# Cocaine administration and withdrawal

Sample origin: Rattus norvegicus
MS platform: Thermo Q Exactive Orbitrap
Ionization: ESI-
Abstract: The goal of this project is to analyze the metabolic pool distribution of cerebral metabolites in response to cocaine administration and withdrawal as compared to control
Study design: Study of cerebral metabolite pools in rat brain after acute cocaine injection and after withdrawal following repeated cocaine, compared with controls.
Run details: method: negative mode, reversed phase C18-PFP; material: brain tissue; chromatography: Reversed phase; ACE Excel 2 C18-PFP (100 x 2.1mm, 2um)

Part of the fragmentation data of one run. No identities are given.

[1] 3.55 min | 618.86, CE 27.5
BEGIN PEAKS
m/z: 473.77 RelativeIntensity: 38
m/z: 477.65 RelativeIntensity: 42
m/z: 483.70 RelativeIntensity: 141
m/z: 484.51 RelativeIntensity: 43
m/z: 585.80 RelativeIntensity: 22
m/z: 603.11 RelativeIntensity: 189
m/z: 603.95 RelativeIntensity: 46
m/z: 606.65 RelativeIntensity: 999
m/z: 607.51 RelativeIntensity: 53
m/z: 608.42 RelativeIntensity: 21
m/z: 610.19 RelativeIntensity: 89
END PEAKS

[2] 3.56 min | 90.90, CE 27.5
BEGIN PEAKS
m/z: 58.99 RelativeIntensity: 49
m/z: 70.94 RelativeIntensity: 73
m/z: 88.88 RelativeIntensity: 31
m/z: 90.91 RelativeIntensity: 999
END PEAKS

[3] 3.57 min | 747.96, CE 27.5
BEGIN PEAKS
m/z: 517.06 RelativeIntensity: 91
m/z: 667.07 RelativeIntensity: 117
m/z: 689.18 RelativeIntensity: 129
m/z: 692.32 RelativeIntensity: 76
m/z: 692.97 RelativeIntensity: 60
m/z: 698.88 RelativeIntensity: 143
m/z: 703.33 RelativeIntensity: 759
m/z: 704.02 RelativeIntensity: 342
m/z: 708.78 RelativeIntensity: 76
m/z: 710.79 RelativeIntensity: 88
m/z: 714.34 RelativeIntensity: 999
m/z: 715.16 RelativeIntensity: 164
m/z: 732.49 RelativeIntensity: 907
m/z: 736.83 RelativeIntensity: 294
END PEAKS

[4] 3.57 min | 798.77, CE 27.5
BEGIN PEAKS
m/z: 516.86 RelativeIntensity: 27
m/z: 709.36 RelativeIntensity: 21
m/z: 754.33 RelativeIntensity: 443
m/z: 755.06 RelativeIntensity: 89
m/z: 757.75 RelativeIntensity: 23
m/z: 760.78 RelativeIntensity: 68
m/z: 761.48 RelativeIntensity: 26
m/z: 765.26 RelativeIntensity: 999
m/z: 766.24 RelativeIntensity: 31
m/z: 775.68 RelativeIntensity: 168
m/z: 778.60 RelativeIntensity: 23
m/z: 783.20 RelativeIntensity: 306
m/z: 783.98 RelativeIntensity: 42
m/z: 787.64 RelativeIntensity: 152
END PEAKS

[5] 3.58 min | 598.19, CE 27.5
BEGIN PEAKS
m/z: 473.34 RelativeIntensity: 43
m/z: 506.62 RelativeIntensity: 76
m/z: 516.78 RelativeIntensity: 490
m/z: 517.74 RelativeIntensity: 49
m/z: 558.90 RelativeIntensity: 38
m/z: 559.81 RelativeIntensity: 46
m/z: 562.76 RelativeIntensity: 527
m/z: 567.11 RelativeIntensity: 155
m/z: 567.90 RelativeIntensity: 73
m/z: 571.41 RelativeIntensity: 566
m/z: 578.17 RelativeIntensity: 42
m/z: 582.12 RelativeIntensity: 41
m/z: 585.81 RelativeIntensity: 999
m/z: 589.39 RelativeIntensity: 391
END PEAKS

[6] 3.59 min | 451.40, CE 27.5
BEGIN PEAKS
m/z: 225.09 RelativeIntensity: 999
m/z: 226.22 RelativeIntensity: 118
m/z: 309.22 RelativeIntensity: 21
m/z: 333.36 RelativeIntensity: 26
m/z: 351.33 RelativeIntensity: 27
m/z: 367.30 RelativeIntensity: 131
m/z: 368.35 RelativeIntensity: 35
m/z: 433.35 RelativeIntensity: 524
m/z: 434.33 RelativeIntensity: 133
END PEAKS

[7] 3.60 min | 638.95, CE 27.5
BEGIN PEAKS
m/z: 472.33 RelativeIntensity: 37
m/z: 506.64 RelativeIntensity: 52
m/z: 510.71 RelativeIntensity: 41
m/z: 516.81 RelativeIntensity: 431
m/z: 526.84 RelativeIntensity: 39
m/z: 599.82 RelativeIntensity: 90
m/z: 603.32 RelativeIntensity: 999
m/z: 608.40 RelativeIntensity: 49
m/z: 612.09 RelativeIntensity: 419
m/z: 617.82 RelativeIntensity: 38
m/z: 622.52 RelativeIntensity: 64
m/z: 626.42 RelativeIntensity: 717
m/z: 627.41 RelativeIntensity: 39
m/z: 629.85 RelativeIntensity: 256
END PEAKS

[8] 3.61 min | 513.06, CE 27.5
BEGIN PEAKS
m/z: 338.15 RelativeIntensity: 58
m/z: 393.00 RelativeIntensity: 32
m/z: 424.26 RelativeIntensity: 99
m/z: 429.32 RelativeIntensity: 47
m/z: 451.41 RelativeIntensity: 999
m/z: 452.55 RelativeIntensity: 48
m/z: 468.27 RelativeIntensity: 153
m/z: 469.28 RelativeIntensity: 162
m/z: 470.33 RelativeIntensity: 101
m/z: 494.20 RelativeIntensity: 89
m/z: 495.33 RelativeIntensity: 186
m/z: 496.10 RelativeIntensity: 41
m/z: 503.28 RelativeIntensity: 34
m/z: 513.38 RelativeIntensity: 45
END PEAKS

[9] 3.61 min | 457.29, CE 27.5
BEGIN PEAKS
m/z: 269.20 RelativeIntensity: 24
m/z: 311.12 RelativeIntensity: 56
m/z: 312.61 RelativeIntensity: 27
m/z: 313.24 RelativeIntensity: 130
m/z: 314.21 RelativeIntensity: 45
m/z: 343.12 RelativeIntensity: 134
m/z: 344.18 RelativeIntensity: 42
m/z: 345.22 RelativeIntensity: 879
m/z: 346.18 RelativeIntensity: 210
m/z: 375.21 RelativeIntensity: 448
m/z: 376.32 RelativeIntensity: 183
m/z: 377.14 RelativeIntensity: 999
m/z: 378.25 RelativeIntensity: 219
m/z: 439.47 RelativeIntensity: 22
END PEAKS

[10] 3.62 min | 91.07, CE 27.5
BEGIN PEAKS
m/z: 59.09 RelativeIntensity: 58
m/z: 70.90 RelativeIntensity: 75
m/z: 89.00 RelativeIntensity: 32
m/z: 90.97 RelativeIntensity: 999
END PEAKS

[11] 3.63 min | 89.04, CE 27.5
BEGIN PEAKS
m/z: 58.94 RelativeIntensity: 6
m/z: 88.93 RelativeIntensity: 999
END PEAKS

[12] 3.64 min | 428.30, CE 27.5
BEGIN PEAKS
m/z: 153.11 RelativeIntensity: 92
m/z: 227.11 RelativeIntensity: 238
m/z: 284.20 RelativeIntensity: 55
m/z: 335.29 RelativeIntensity: 224
m/z: 336.34 RelativeIntensity: 58
m/z: 353.25 RelativeIntensity: 578
m/z: 354.34 RelativeIntensity: 191
m/z: 366.33 RelativeIntensity: 88
m/z: 367.40 RelativeIntensity: 42
m/z: 384.37 RelativeIntensity: 202
m/z: 385.41 RelativeIntensity: 56
m/z: 409.28 RelativeIntensity: 80
m/z: 410.25 RelativeIntensity: 999
m/z: 411.37 RelativeIntensity: 156
END PEAKS

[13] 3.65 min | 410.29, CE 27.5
BEGIN PEAKS
m/z: 127.98 RelativeIntensity: 251
m/z: 146.07 RelativeIntensity: 25
m/z: 219.14 RelativeIntensity: 94
m/z: 220.23 RelativeIntensity: 28
m/z: 263.10 RelativeIntensity: 534
m/z: 264.11 RelativeIntensity: 82
m/z: 281.05 RelativeIntensity: 476
m/z: 282.09 RelativeIntensity: 68
m/z: 329.13 RelativeIntensity: 30
m/z: 348.31 RelativeIntensity: 34
m/z: 366.29 RelativeIntensity: 30
m/z: 374.12 RelativeIntensity: 35
m/z: 392.17 RelativeIntensity: 999
m/z: 393.19 RelativeIntensity: 170
END PEAKS

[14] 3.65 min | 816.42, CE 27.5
BEGIN PEAKS
m/z: 491.90 RelativeIntensity: 170
m/z: 733.71 RelativeIntensity: 127
m/z: 757.67 RelativeIntensity: 117
m/z: 766.21 RelativeIntensity: 68
m/z: 773.25 RelativeIntensity: 64
m/z: 774.27 RelativeIntensity: 68
m/z: 795.94 RelativeIntensity: 424
m/z: 796.97 RelativeIntensity: 97
m/z: 800.74 RelativeIntensity: 999
m/z: 801.78 RelativeIntensity: 109
m/z: 803.10 RelativeIntensity: 100
m/z: 805.04 RelativeIntensity: 550
m/z: 805.93 RelativeIntensity: 95
m/z: 807.37 RelativeIntensity: 102
END PEAKS

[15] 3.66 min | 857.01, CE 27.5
BEGIN PEAKS
m/z: 702.07 RelativeIntensity: 26
m/z: 717.13 RelativeIntensity: 158
m/z: 718.01 RelativeIntensity: 21
m/z: 746.44 RelativeIntensity: 32
m/z: 792.57 RelativeIntensity: 151
m/z: 793.29 RelativeIntensity: 86
m/z: 797.09 RelativeIntensity: 999
m/z: 798.07 RelativeIntensity: 63
m/z: 801.48 RelativeIntensity: 187
m/z: 802.28 RelativeIntensity: 69
m/z: 843.52 RelativeIntensity: 47
m/z: 848.03 RelativeIntensity: 20
END PEAKS

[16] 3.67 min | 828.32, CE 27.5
BEGIN PEAKS
m/z: 716.68 RelativeIntensity: 339
m/z: 717.38 RelativeIntensity: 321
m/z: 726.13 RelativeIntensity: 234
m/z: 764.88 RelativeIntensity: 134
m/z: 768.43 RelativeIntensity: 999
m/z: 769.18 RelativeIntensity: 125
m/z: 772.96 RelativeIntensity: 352
m/z: 782.02 RelativeIntensity: 119
m/z: 810.36 RelativeIntensity: 168
m/z: 811.20 RelativeIntensity: 113
m/z: 812.22 RelativeIntensity: 217
m/z: 814.87 RelativeIntensity: 414
m/z: 815.54 RelativeIntensity: 334
m/z: 816.36 RelativeIntensity: 113
END PEAKS

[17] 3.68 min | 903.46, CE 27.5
BEGIN PEAKS
m/z: 505.38 RelativeIntensity: 304
m/z: 562.32 RelativeIntensity: 414
m/z: 567.46 RelativeIntensity: 214
m/z: 585.42 RelativeIntensity: 193
m/z: 619.36 RelativeIntensity: 607
m/z: 641.46 RelativeIntensity: 164
m/z: 732.38 RelativeIntensity: 296
m/z: 733.53 RelativeIntensity: 183
m/z: 738.40 RelativeIntensity: 184
m/z: 754.28 RelativeIntensity: 381
m/z: 755.31 RelativeIntensity: 252
m/z: 789.34 RelativeIntensity: 364
m/z: 885.38 RelativeIntensity: 999
m/z: 886.43 RelativeIntensity: 404
END PEAKS

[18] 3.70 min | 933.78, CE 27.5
BEGIN PEAKS
m/z: 591.34 RelativeIntensity: 75
m/z: 646.15 RelativeIntensity: 43
m/z: 681.65 RelativeIntensity: 390
m/z: 682.54 RelativeIntensity: 75
m/z: 701.05 RelativeIntensity: 129
m/z: 708.84 RelativeIntensity: 88
m/z: 710.15 RelativeIntensity: 999
m/z: 711.02 RelativeIntensity: 170
m/z: 758.74 RelativeIntensity: 83
m/z: 767.32 RelativeIntensity: 56
m/z: 767.97 RelativeIntensity: 71
m/z: 833.71 RelativeIntensity: 145
m/z: 924.48 RelativeIntensity: 93
m/z: 925.10 RelativeIntensity: 91
END PEAKS

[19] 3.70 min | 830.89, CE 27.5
BEGIN PEAKS
m/z: 741.98 RelativeIntensity: 61
m/z: 742.73 RelativeIntensity: 87
m/z: 766.53 RelativeIntensity: 192
m/z: 771.02 RelativeIntensity: 999
m/z: 771.73 RelativeIntensity: 226
m/z: 775.53 RelativeIntensity: 399
m/z: 776.77 RelativeIntensity: 56
m/z: 793.07 RelativeIntensity: 67
m/z: 797.08 RelativeIntensity: 205
m/z: 797.77 RelativeIntensity: 73
m/z: 807.15 RelativeIntensity: 106
m/z: 815.29 RelativeIntensity: 83
m/z: 815.96 RelativeIntensity: 72
m/z: 818.70 RelativeIntensity: 59
END PEAKS

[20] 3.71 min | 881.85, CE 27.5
BEGIN PEAKS
m/z: 656.22 RelativeIntensity: 43
m/z: 708.65 RelativeIntensity: 60
m/z: 775.65 RelativeIntensity: 33
m/z: 792.89 RelativeIntensity: 323
m/z: 793.72 RelativeIntensity: 29
m/z: 817.63 RelativeIntensity: 33
m/z: 821.82 RelativeIntensity: 504
m/z: 822.72 RelativeIntensity: 41
m/z: 826.24 RelativeIntensity: 331
m/z: 827.11 RelativeIntensity: 29
m/z: 843.78 RelativeIntensity: 117
m/z: 848.09 RelativeIntensity: 999
m/z: 849.37 RelativeIntensity: 37
m/z: 868.05 RelativeIntensity: 37
END PEAKS

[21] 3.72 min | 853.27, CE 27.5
BEGIN PEAKS
m/z: 708.26 RelativeIntensity: 64
m/z: 708.87 RelativeIntensity: 106
m/z: 764.12 RelativeIntensity: 128
m/z: 764.80 RelativeIntensity: 100
m/z: 766.63 RelativeIntensity: 166
m/z: 775.58 RelativeIntensity: 268
m/z: 793.04 RelativeIntensity: 202
m/z: 793.76 RelativeIntensity: 74
m/z: 797.83 RelativeIntensity: 542
m/z: 815.02 RelativeIntensity: 527
m/z: 815.86 RelativeIntensity: 67
m/z: 819.25 RelativeIntensity: 999
m/z: 819.94 RelativeIntensity: 968
m/z: 839.69 RelativeIntensity: 134
END PEAKS

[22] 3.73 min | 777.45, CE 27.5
BEGIN PEAKS
m/z: 483.75 RelativeIntensity: 43
m/z: 708.45 RelativeIntensity: 32
m/z: 717.09 RelativeIntensity: 100
m/z: 718.18 RelativeIntensity: 30
m/z: 725.93 RelativeIntensity: 165
m/z: 732.36 RelativeIntensity: 28
m/z: 757.69 RelativeIntensity: 239
m/z: 762.05 RelativeIntensity: 999
m/z: 764.04 RelativeIntensity: 43
m/z: 766.47 RelativeIntensity: 54
END PEAKS

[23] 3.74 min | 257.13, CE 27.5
BEGIN PEAKS
m/z: 195.11 RelativeIntensity: 518
m/z: 196.10 RelativeIntensity: 55
m/z: 239.14 RelativeIntensity: 999
m/z: 240.11 RelativeIntensity: 124
END PEAKS

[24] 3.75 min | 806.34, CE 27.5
BEGIN PEAKS
m/z: 716.97 RelativeIntensity: 43
m/z: 784.03 RelativeIntensity: 21
m/z: 786.31 RelativeIntensity: 173
m/z: 787.41 RelativeIntensity: 24
m/z: 790.04 RelativeIntensity: 146
m/z: 790.73 RelativeIntensity: 999
m/z: 792.61 RelativeIntensity: 45
m/z: 795.02 RelativeIntensity: 90
END PEAKS

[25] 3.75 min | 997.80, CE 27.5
BEGIN PEAKS
m/z: 709.95 RelativeIntensity: 67
m/z: 719.47 RelativeIntensity: 119
m/z: 745.61 RelativeIntensity: 372
m/z: 746.43 RelativeIntensity: 61
m/z: 765.04 RelativeIntensity: 136
m/z: 773.29 RelativeIntensity: 165
m/z: 774.08 RelativeIntensity: 999
m/z: 774.92 RelativeIntensity: 138
m/z: 831.44 RelativeIntensity: 62
m/z: 832.19 RelativeIntensity: 54
m/z: 897.72 RelativeIntensity: 111
m/z: 979.78 RelativeIntensity: 71
m/z: 988.53 RelativeIntensity: 170
m/z: 989.34 RelativeIntensity: 63
END PEAKS

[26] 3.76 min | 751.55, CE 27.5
BEGIN PEAKS
m/z: 516.74 RelativeIntensity: 149
m/z: 674.27 RelativeIntensity: 94
m/z: 695.80 RelativeIntensity: 194
m/z: 696.56 RelativeIntensity: 160
m/z: 702.45 RelativeIntensity: 96
m/z: 707.00 RelativeIntensity: 466
m/z: 708.14 RelativeIntensity: 85
m/z: 713.40 RelativeIntensity: 210
m/z: 717.30 RelativeIntensity: 46
m/z: 718.12 RelativeIntensity: 999
m/z: 731.23 RelativeIntensity: 99
m/z: 736.07 RelativeIntensity: 854
m/z: 740.02 RelativeIntensity: 130
m/z: 740.65 RelativeIntensity: 55
END PEAKS

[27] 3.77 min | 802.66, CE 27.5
BEGIN PEAKS
m/z: 708.60 RelativeIntensity: 70
m/z: 753.47 RelativeIntensity: 56
m/z: 757.14 RelativeIntensity: 58
m/z: 757.84 RelativeIntensity: 313
m/z: 758.53 RelativeIntensity: 45
m/z: 764.38 RelativeIntensity: 177
m/z: 767.34 RelativeIntensity: 35
m/z: 768.86 RelativeIntensity: 999
m/z: 775.64 RelativeIntensity: 254
m/z: 776.58 RelativeIntensity: 71
m/z: 780.02 RelativeIntensity: 66
m/z: 782.18 RelativeIntensity: 57
m/z: 786.84 RelativeIntensity: 353
m/z: 791.11 RelativeIntensity: 192
END PEAKS

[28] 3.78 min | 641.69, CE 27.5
BEGIN PEAKS
m/z: 472.09 RelativeIntensity: 80
m/z: 506.72 RelativeIntensity: 270
m/z: 510.83 RelativeIntensity: 111
m/z: 516.83 RelativeIntensity: 929
m/z: 517.58 RelativeIntensity: 92
m/z: 531.69 RelativeIntensity: 112
m/z: 546.15 RelativeIntensity: 98
m/z: 606.01 RelativeIntensity: 403
m/z: 606.69 RelativeIntensity: 139
m/z: 611.46 RelativeIntensity: 96
m/z: 614.93 RelativeIntensity: 391
m/z: 621.71 RelativeIntensity: 145
m/z: 629.15 RelativeIntensity: 999
m/z: 632.47 RelativeIntensity: 183
END PEAKS

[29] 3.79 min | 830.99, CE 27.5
BEGIN PEAKS
m/z: 775.20 RelativeIntensity: 39
m/z: 775.81 RelativeIntensity: 54
m/z: 782.19 RelativeIntensity: 37
m/z: 786.30 RelativeIntensity: 999
m/z: 792.65 RelativeIntensity: 66
m/z: 793.51 RelativeIntensity: 27
m/z: 796.89 RelativeIntensity: 369
m/z: 797.49 RelativeIntensity: 575
m/z: 811.02 RelativeIntensity: 50
m/z: 814.77 RelativeIntensity: 73
m/z: 815.37 RelativeIntensity: 758
m/z: 816.19 RelativeIntensity: 64
m/z: 818.62 RelativeIntensity: 33
m/z: 819.67 RelativeIntensity: 112
END PEAKS

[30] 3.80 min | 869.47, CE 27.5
BEGIN PEAKS
m/z: 522.41 RelativeIntensity: 27
m/z: 618.36 RelativeIntensity: 28
m/z: 659.51 RelativeIntensity: 36
m/z: 694.51 RelativeIntensity: 39
m/z: 738.40 RelativeIntensity: 999
m/z: 739.42 RelativeIntensity: 353
END PEAKS

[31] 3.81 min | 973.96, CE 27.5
BEGIN PEAKS
m/z: 714.37 RelativeIntensity: 193
m/z: 728.30 RelativeIntensity: 94
m/z: 743.09 RelativeIntensity: 196
m/z: 749.85 RelativeIntensity: 343
m/z: 750.47 RelativeIntensity: 499
m/z: 769.77 RelativeIntensity: 145
m/z: 777.56 RelativeIntensity: 120
m/z: 778.59 RelativeIntensity: 999
m/z: 779.50 RelativeIntensity: 203
m/z: 836.01 RelativeIntensity: 120
m/z: 836.70 RelativeIntensity: 77
m/z: 873.67 RelativeIntensity: 198
m/z: 942.70 RelativeIntensity: 74
m/z: 964.71 RelativeIntensity: 83
END PEAKS

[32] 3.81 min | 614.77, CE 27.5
BEGIN PEAKS
m/z: 423.40 RelativeIntensity: 85
m/z: 487.27 RelativeIntensity: 28
m/z: 570.47 RelativeIntensity: 85
m/z: 577.19 RelativeIntensity: 64
m/z: 581.63 RelativeIntensity: 999
m/z: 594.94 RelativeIntensity: 42
m/z: 598.97 RelativeIntensity: 136
m/z: 599.67 RelativeIntensity: 411
m/z: 601.26 RelativeIntensity: 85
m/z: 602.01 RelativeIntensity: 26
m/z: 603.65 RelativeIntensity: 124
END PEAKS

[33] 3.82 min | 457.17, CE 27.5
BEGIN PEAKS
m/z: 299.14 RelativeIntensity: 21
m/z: 311.17 RelativeIntensity: 62
m/z: 313.12 RelativeIntensity: 217
m/z: 314.30 RelativeIntensity: 41
m/z: 343.16 RelativeIntensity: 203
m/z: 344.21 RelativeIntensity: 68
m/z: 345.16 RelativeIntensity: 999
m/z: 346.15 RelativeIntensity: 231
m/z: 362.05 RelativeIntensity: 25
m/z: 375.19 RelativeIntensity: 591
m/z: 376.43 RelativeIntensity: 197
m/z: 377.21 RelativeIntensity: 979
m/z: 378.16 RelativeIntensity: 173
END PEAKS

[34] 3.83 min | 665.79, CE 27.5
BEGIN PEAKS
m/z: 487.37 RelativeIntensity: 56
m/z: 627.79 RelativeIntensity: 75
m/z: 632.47 RelativeIntensity: 999
m/z: 651.80 RelativeIntensity: 59
m/z: 652.81 RelativeIntensity: 32
END PEAKS

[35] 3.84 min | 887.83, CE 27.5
BEGIN PEAKS
m/z: 487.27 RelativeIntensity: 200
m/z: 795.02 RelativeIntensity: 64
m/z: 800.65 RelativeIntensity: 67
m/z: 825.42 RelativeIntensity: 154
m/z: 826.09 RelativeIntensity: 220
m/z: 833.41 RelativeIntensity: 78
m/z: 837.59 RelativeIntensity: 240
m/z: 843.58 RelativeIntensity: 999
m/z: 865.63 RelativeIntensity: 118
m/z: 869.88 RelativeIntensity: 359
m/z: 870.88 RelativeIntensity: 71
m/z: 872.14 RelativeIntensity: 72
m/z: 875.50 RelativeIntensity: 222
m/z: 876.11 RelativeIntensity: 224
END PEAKS

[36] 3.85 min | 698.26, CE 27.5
BEGIN PEAKS
m/z: 421.77 RelativeIntensity: 94
m/z: 423.38 RelativeIntensity: 130
m/z: 431.29 RelativeIntensity: 67
m/z: 441.82 RelativeIntensity: 154
m/z: 648.01 RelativeIntensity: 44
m/z: 654.54 RelativeIntensity: 52
m/z: 662.95 RelativeIntensity: 604
m/z: 663.92 RelativeIntensity: 189
m/z: 675.08 RelativeIntensity: 52
m/z: 678.34 RelativeIntensity: 74
m/z: 682.73 RelativeIntensity: 999
m/z: 683.40 RelativeIntensity: 173
m/z: 685.97 RelativeIntensity: 66
m/z: 686.97 RelativeIntensity: 104
END PEAKS

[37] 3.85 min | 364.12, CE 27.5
BEGIN PEAKS
m/z: 127.05 RelativeIntensity: 607
m/z: 235.12 RelativeIntensity: 643
m/z: 256.14 RelativeIntensity: 223
m/z: 272.99 RelativeIntensity: 99
m/z: 288.06 RelativeIntensity: 281
m/z: 289.08 RelativeIntensity: 182
m/z: 300.13 RelativeIntensity: 179
m/z: 305.16 RelativeIntensity: 139
m/z: 314.13 RelativeIntensity: 97
m/z: 320.17 RelativeIntensity: 190
m/z: 332.10 RelativeIntensity: 999
m/z: 333.19 RelativeIntensity: 65
m/z: 349.09 RelativeIntensity: 326
m/z: 350.27 RelativeIntensity: 102
END PEAKS

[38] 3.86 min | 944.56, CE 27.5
BEGIN PEAKS
m/z: 572.33 RelativeIntensity: 146
m/z: 581.53 RelativeIntensity: 428
m/z: 825.22 RelativeIntensity: 142
m/z: 826.20 RelativeIntensity: 217
m/z: 843.16 RelativeIntensity: 267
m/z: 844.02 RelativeIntensity: 168
m/z: 864.27 RelativeIntensity: 150
m/z: 869.91 RelativeIntensity: 485
m/z: 870.81 RelativeIntensity: 140
m/z: 876.12 RelativeIntensity: 999
m/z: 877.05 RelativeIntensity: 173
m/z: 922.45 RelativeIntensity: 234
m/z: 928.37 RelativeIntensity: 233
m/z: 931.98 RelativeIntensity: 145
END PEAKS

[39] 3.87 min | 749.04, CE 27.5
BEGIN PEAKS
m/z: 421.74 RelativeIntensity: 118
m/z: 431.83 RelativeIntensity: 62
m/z: 441.93 RelativeIntensity: 60
m/z: 647.69 RelativeIntensity: 77
m/z: 648.45 RelativeIntensity: 84
m/z: 654.24 RelativeIntensity: 121
m/z: 662.79 RelativeIntensity: 999
m/z: 663.52 RelativeIntensity: 845
m/z: 664.40 RelativeIntensity: 67
m/z: 706.24 RelativeIntensity: 51
m/z: 715.13 RelativeIntensity: 232
m/z: 716.04 RelativeIntensity: 53
m/z: 735.48 RelativeIntensity: 46
m/z: 736.89 RelativeIntensity: 62
END PEAKS

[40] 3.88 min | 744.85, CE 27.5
BEGIN PEAKS
m/z: 474.17 RelativeIntensity: 223
m/z: 483.78 RelativeIntensity: 299
m/z: 493.71 RelativeIntensity: 182
m/z: 503.85 RelativeIntensity: 267
m/z: 505.36 RelativeIntensity: 110
m/z: 702.09 RelativeIntensity: 999
m/z: 703.13 RelativeIntensity: 353
m/z: 721.48 RelativeIntensity: 162
m/z: 724.03 RelativeIntensity: 350
m/z: 726.11 RelativeIntensity: 142
m/z: 729.01 RelativeIntensity: 552
m/z: 729.81 RelativeIntensity: 325
m/z: 732.32 RelativeIntensity: 185
m/z: 733.10 RelativeIntensity: 278
END PEAKS

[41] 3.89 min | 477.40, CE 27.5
BEGIN PEAKS
m/z: 233.28 RelativeIntensity: 30
m/z: 314.04 RelativeIntensity: 21
m/z: 343.27 RelativeIntensity: 24
m/z: 391.34 RelativeIntensity: 999
m/z: 392.34 RelativeIntensity: 182
m/z: 415.28 RelativeIntensity: 701
m/z: 416.33 RelativeIntensity: 155
m/z: 433.32 RelativeIntensity: 47
m/z: 458.71 RelativeIntensity: 60
m/z: 459.32 RelativeIntensity: 431
m/z: 460.32 RelativeIntensity: 111
END PEAKS

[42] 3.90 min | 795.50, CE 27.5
BEGIN PEAKS
m/z: 493.75 RelativeIntensity: 84
m/z: 503.93 RelativeIntensity: 86
m/z: 715.18 RelativeIntensity: 248
m/z: 741.59 RelativeIntensity: 221
m/z: 755.77 RelativeIntensity: 999
m/z: 756.58 RelativeIntensity: 735
m/z: 765.34 RelativeIntensity: 170
m/z: 771.41 RelativeIntensity: 133
m/z: 775.21 RelativeIntensity: 111
m/z: 779.69 RelativeIntensity: 224
m/z: 780.40 RelativeIntensity: 107
m/z: 781.54 RelativeIntensity: 207
m/z: 783.49 RelativeIntensity: 215
m/z: 785.92 RelativeIntensity: 128
END PEAKS

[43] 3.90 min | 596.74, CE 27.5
BEGIN PEAKS
m/z: 423.48 RelativeIntensity: 67
m/z: 555.93 RelativeIntensity: 44
m/z: 556.63 RelativeIntensity: 28
m/z: 558.85 RelativeIntensity: 44
m/z: 563.67 RelativeIntensity: 87
m/z: 569.32 RelativeIntensity: 25
m/z: 573.83 RelativeIntensity: 54
m/z: 577.07 RelativeIntensity: 79
m/z: 578.37 RelativeIntensity: 255
m/z: 580.31 RelativeIntensity: 65
m/z: 581.24 RelativeIntensity: 101
m/z: 582.01 RelativeIntensity: 39
m/z: 584.82 RelativeIntensity: 180
m/z: 585.89 RelativeIntensity: 999
END PEAKS

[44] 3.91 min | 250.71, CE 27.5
BEGIN PEAKS
m/z: 78.98 RelativeIntensity: 138
m/z: 96.83 RelativeIntensity: 999
m/z: 136.91 RelativeIntensity: 28
m/z: 174.03 RelativeIntensity: 26
m/z: 178.34 RelativeIntensity: 25
m/z: 179.08 RelativeIntensity: 31
m/z: 204.99 RelativeIntensity: 55
m/z: 206.51 RelativeIntensity: 128
m/z: 207.29 RelativeIntensity: 54
m/z: 211.05 RelativeIntensity: 22
m/z: 218.10 RelativeIntensity: 23
m/z: 233.03 RelativeIntensity: 30
m/z: 234.92 RelativeIntensity: 76
END PEAKS

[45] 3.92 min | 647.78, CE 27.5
BEGIN PEAKS
m/z: 599.78 RelativeIntensity: 41
m/z: 606.77 RelativeIntensity: 165
m/z: 607.42 RelativeIntensity: 42
m/z: 609.79 RelativeIntensity: 111
m/z: 610.51 RelativeIntensity: 81
m/z: 614.40 RelativeIntensity: 229
m/z: 618.38 RelativeIntensity: 76
m/z: 628.24 RelativeIntensity: 130
m/z: 628.93 RelativeIntensity: 31
m/z: 631.02 RelativeIntensity: 168
m/z: 631.84 RelativeIntensity: 112
m/z: 632.67 RelativeIntensity: 56
m/z: 634.35 RelativeIntensity: 26
m/z: 635.77 RelativeIntensity: 999
END PEAKS

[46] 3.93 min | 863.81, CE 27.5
BEGIN PEAKS
m/z: 764.17 RelativeIntensity: 101
m/z: 799.35 RelativeIntensity: 124
m/z: 809.42 RelativeIntensity: 201
m/z: 837.73 RelativeIntensity: 310
m/z: 838.42 RelativeIntensity: 201
m/z: 841.53 RelativeIntensity: 180
m/z: 842.24 RelativeIntensity: 329
m/z: 843.94 RelativeIntensity: 307
m/z: 844.65 RelativeIntensity: 112
m/z: 845.69 RelativeIntensity: 93
m/z: 847.43 RelativeIntensity: 305
m/z: 848.09 RelativeIntensity: 999
m/z: 851.73 RelativeIntensity: 109
m/z: 853.71 RelativeIntensity: 513
END PEAKS

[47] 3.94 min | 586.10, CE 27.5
BEGIN PEAKS
m/z: 408.82 RelativeIntensity: 258
m/z: 423.55 RelativeIntensity: 384
m/z: 438.84 RelativeIntensity: 209
m/z: 531.04 RelativeIntensity: 98
m/z: 549.67 RelativeIntensity: 113
m/z: 568.25 RelativeIntensity: 107
m/z: 569.34 RelativeIntensity: 67
m/z: 570.42 RelativeIntensity: 339
m/z: 571.04 RelativeIntensity: 63
m/z: 573.21 RelativeIntensity: 157
m/z: 574.18 RelativeIntensity: 121
m/z: 574.79 RelativeIntensity: 840
m/z: 575.45 RelativeIntensity: 999
m/z: 576.11 RelativeIntensity: 78
END PEAKS

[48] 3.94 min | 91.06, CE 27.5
BEGIN PEAKS
m/z: 58.97 RelativeIntensity: 34
m/z: 71.00 RelativeIntensity: 74
m/z: 88.94 RelativeIntensity: 39
m/z: 90.93 RelativeIntensity: 999
END PEAKS

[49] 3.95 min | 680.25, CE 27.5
BEGIN PEAKS
m/z: 661.72 RelativeIntensity: 107
m/z: 664.64 RelativeIntensity: 35
m/z: 669.19 RelativeIntensity: 999
END PEAKS

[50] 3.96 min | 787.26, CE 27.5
BEGIN PEAKS
m/z: 742.56 RelativeIntensity: 165
m/z: 745.91 RelativeIntensity: 60
m/z: 753.56 RelativeIntensity: 76
m/z: 756.48 RelativeIntensity: 85
m/z: 759.91 RelativeIntensity: 98
m/z: 761.38 RelativeIntensity: 133
m/z: 764.25 RelativeIntensity: 456
m/z: 767.47 RelativeIntensity: 128
m/z: 768.84 RelativeIntensity: 700
m/z: 770.52 RelativeIntensity: 80
m/z: 771.21 RelativeIntensity: 163
m/z: 771.86 RelativeIntensity: 999
m/z: 774.98 RelativeIntensity: 180
m/z: 776.13 RelativeIntensity: 295
END PEAKS

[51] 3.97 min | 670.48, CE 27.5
BEGIN PEAKS
m/z: 366.23 RelativeIntensity: 162
m/z: 628.40 RelativeIntensity: 98
m/z: 631.29 RelativeIntensity: 132
m/z: 633.85 RelativeIntensity: 360
m/z: 637.38 RelativeIntensity: 489
m/z: 639.47 RelativeIntensity: 124
m/z: 640.18 RelativeIntensity: 180
m/z: 643.44 RelativeIntensity: 686
m/z: 654.71 RelativeIntensity: 773
m/z: 657.06 RelativeIntensity: 999
m/z: 658.08 RelativeIntensity: 379
m/z: 659.22 RelativeIntensity: 103
m/z: 660.42 RelativeIntensity: 103
m/z: 661.62 RelativeIntensity: 120
END PEAKS

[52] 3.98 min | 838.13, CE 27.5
BEGIN PEAKS
m/z: 767.55 RelativeIntensity: 115
m/z: 770.63 RelativeIntensity: 336
m/z: 775.10 RelativeIntensity: 346
m/z: 778.28 RelativeIntensity: 271
m/z: 782.85 RelativeIntensity: 373
m/z: 796.67 RelativeIntensity: 115
m/z: 797.49 RelativeIntensity: 139
m/z: 804.34 RelativeIntensity: 233
m/z: 818.18 RelativeIntensity: 255
m/z: 818.88 RelativeIntensity: 453
m/z: 821.45 RelativeIntensity: 628
m/z: 822.66 RelativeIntensity: 881
m/z: 823.49 RelativeIntensity: 380
m/z: 825.86 RelativeIntensity: 999
END PEAKS

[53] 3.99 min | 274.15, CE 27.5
BEGIN PEAKS
m/z: 200.05 RelativeIntensity: 50
m/z: 230.16 RelativeIntensity: 999
m/z: 231.27 RelativeIntensity: 87
END PEAKS

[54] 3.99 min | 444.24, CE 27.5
BEGIN PEAKS
m/z: 127.88 RelativeIntensity: 95
m/z: 145.94 RelativeIntensity: 112
m/z: 181.04 RelativeIntensity: 109
m/z: 225.04 RelativeIntensity: 141
m/z: 296.45 RelativeIntensity: 63
m/z: 314.19 RelativeIntensity: 373
m/z: 315.13 RelativeIntensity: 645
m/z: 316.27 RelativeIntensity: 69
m/z: 382.35 RelativeIntensity: 161
m/z: 400.25 RelativeIntensity: 999
m/z: 401.36 RelativeIntensity: 257
m/z: 425.14 RelativeIntensity: 94
m/z: 426.23 RelativeIntensity: 955
m/z: 427.12 RelativeIntensity: 230
END PEAKS

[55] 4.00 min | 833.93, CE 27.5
BEGIN PEAKS
m/z: 734.32 RelativeIntensity: 291
m/z: 744.11 RelativeIntensity: 200
m/z: 750.37 RelativeIntensity: 181
m/z: 760.40 RelativeIntensity: 112
m/z: 789.66 RelativeIntensity: 288
m/z: 800.84 RelativeIntensity: 239
m/z: 808.01 RelativeIntensity: 497
m/z: 808.95 RelativeIntensity: 117
m/z: 811.83 RelativeIntensity: 109
m/z: 814.15 RelativeIntensity: 999
m/z: 815.35 RelativeIntensity: 152
m/z: 817.90 RelativeIntensity: 763
m/z: 818.72 RelativeIntensity: 551
m/z: 824.06 RelativeIntensity: 654
END PEAKS

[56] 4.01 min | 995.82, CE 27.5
BEGIN PEAKS
m/z: 632.18 RelativeIntensity: 100
m/z: 842.03 RelativeIntensity: 102
m/z: 921.57 RelativeIntensity: 210
m/z: 929.02 RelativeIntensity: 205
m/z: 933.73 RelativeIntensity: 132
m/z: 951.22 RelativeIntensity: 159
m/z: 955.73 RelativeIntensity: 109
m/z: 965.53 RelativeIntensity: 117
m/z: 971.86 RelativeIntensity: 116
m/z: 973.12 RelativeIntensity: 417
m/z: 974.19 RelativeIntensity: 237
m/z: 976.52 RelativeIntensity: 134
m/z: 979.28 RelativeIntensity: 119
m/z: 980.89 RelativeIntensity: 999
END PEAKS

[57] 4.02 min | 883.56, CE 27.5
BEGIN PEAKS
m/z: 632.33 RelativeIntensity: 46
m/z: 673.38 RelativeIntensity: 35
m/z: 708.36 RelativeIntensity: 29
m/z: 709.47 RelativeIntensity: 21
m/z: 752.38 RelativeIntensity: 999
m/z: 753.50 RelativeIntensity: 319
END PEAKS

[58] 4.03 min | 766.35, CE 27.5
BEGIN PEAKS
m/z: 687.26 RelativeIntensity: 197
m/z: 697.40 RelativeIntensity: 230
m/z: 725.38 RelativeIntensity: 317
m/z: 725.98 RelativeIntensity: 476
m/z: 735.30 RelativeIntensity: 234
m/z: 735.96 RelativeIntensity: 640
m/z: 741.48 RelativeIntensity: 775
m/z: 742.29 RelativeIntensity: 341
m/z: 745.70 RelativeIntensity: 516
m/z: 746.60 RelativeIntensity: 182
m/z: 750.19 RelativeIntensity: 235
m/z: 751.44 RelativeIntensity: 999
m/z: 752.27 RelativeIntensity: 426
m/z: 756.29 RelativeIntensity: 854
END PEAKS

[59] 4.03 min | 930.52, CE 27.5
BEGIN PEAKS
m/z: 487.29 RelativeIntensity: 233
m/z: 843.33 RelativeIntensity: 133
m/z: 875.78 RelativeIntensity: 129
m/z: 880.06 RelativeIntensity: 147
m/z: 885.74 RelativeIntensity: 389
m/z: 886.34 RelativeIntensity: 999
m/z: 889.36 RelativeIntensity: 311
m/z: 890.07 RelativeIntensity: 360
m/z: 908.07 RelativeIntensity: 128
m/z: 908.97 RelativeIntensity: 105
m/z: 911.92 RelativeIntensity: 169
m/z: 912.62 RelativeIntensity: 290
m/z: 914.67 RelativeIntensity: 142
m/z: 918.51 RelativeIntensity: 353
END PEAKS

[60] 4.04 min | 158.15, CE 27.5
BEGIN PEAKS
m/z: 158.20 RelativeIntensity: 999
END PEAKS
